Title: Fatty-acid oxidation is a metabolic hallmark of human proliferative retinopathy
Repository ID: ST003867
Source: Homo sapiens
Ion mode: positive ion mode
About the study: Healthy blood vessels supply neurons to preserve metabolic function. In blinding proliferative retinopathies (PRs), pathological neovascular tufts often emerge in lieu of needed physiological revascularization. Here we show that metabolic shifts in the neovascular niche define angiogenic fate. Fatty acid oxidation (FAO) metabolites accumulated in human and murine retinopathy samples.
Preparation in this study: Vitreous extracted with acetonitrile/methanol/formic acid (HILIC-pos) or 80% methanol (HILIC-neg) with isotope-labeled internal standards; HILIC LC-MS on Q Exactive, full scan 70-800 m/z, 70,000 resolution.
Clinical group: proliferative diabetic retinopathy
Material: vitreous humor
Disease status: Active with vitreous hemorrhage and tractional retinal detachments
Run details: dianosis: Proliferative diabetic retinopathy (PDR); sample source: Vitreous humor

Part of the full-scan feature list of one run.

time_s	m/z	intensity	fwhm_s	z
298	123.092	7.3e5	40	-
298	254.147	2.3e5	5	-
298	168.102	1.4e5	6	-
298	266.075	2.1e5	5	-
299	74.096	1.1e6	15	-
299	214.084	2.5e5	5	-
299	281.085	2.1e5	6	-
299	185.092	1.3e5	6	-
300	119.016	3.9e5	7	-
300	449.149	3.2e5	4	1
300	137.027	4.9e5	6	-
300	212.074	3.4e5	75	-
300	466.175	1.5e5	3	-
301	217.107	7.9e5	4	-
301	162.076	3.2e5	9	1
301	161.096	1.4e5	66	-
301	159.008	1.3e5	6	-
302	214.095	3.1e5	25	1
302	184.058	2.2e5	8	-
302	146.980	1.0e6	6	-
303	77.039	1.2e5	3	-
303	114.091	9.2e5	7	-
303	358.143	4.9e5	6	1
304	335.067	8.9e5	6	1
304	217.107	7.3e5	5	-
304	136.062	2.8e5	6	-
305	175.048	1.7e6	3	-
306	154.050	1.6e6	5	1
306	136.039	1.3e6	5	1
306	227.150	1.5e5	4	-
307	177.066	2.1e5	5	-
307	176.051	1.5e5	5	-
308	146.980	1.0e6	8	-
308	141.091	1.4e5	8	-
308	320.096	3.0e5	6	1
308	183.113	2.3e5	5	-
308	173.081	1.2e5	10	-
309	451.164	4.5e5	3	1
309	298.114	3.1e5	6	1
309	214.084	2.6e5	12	-
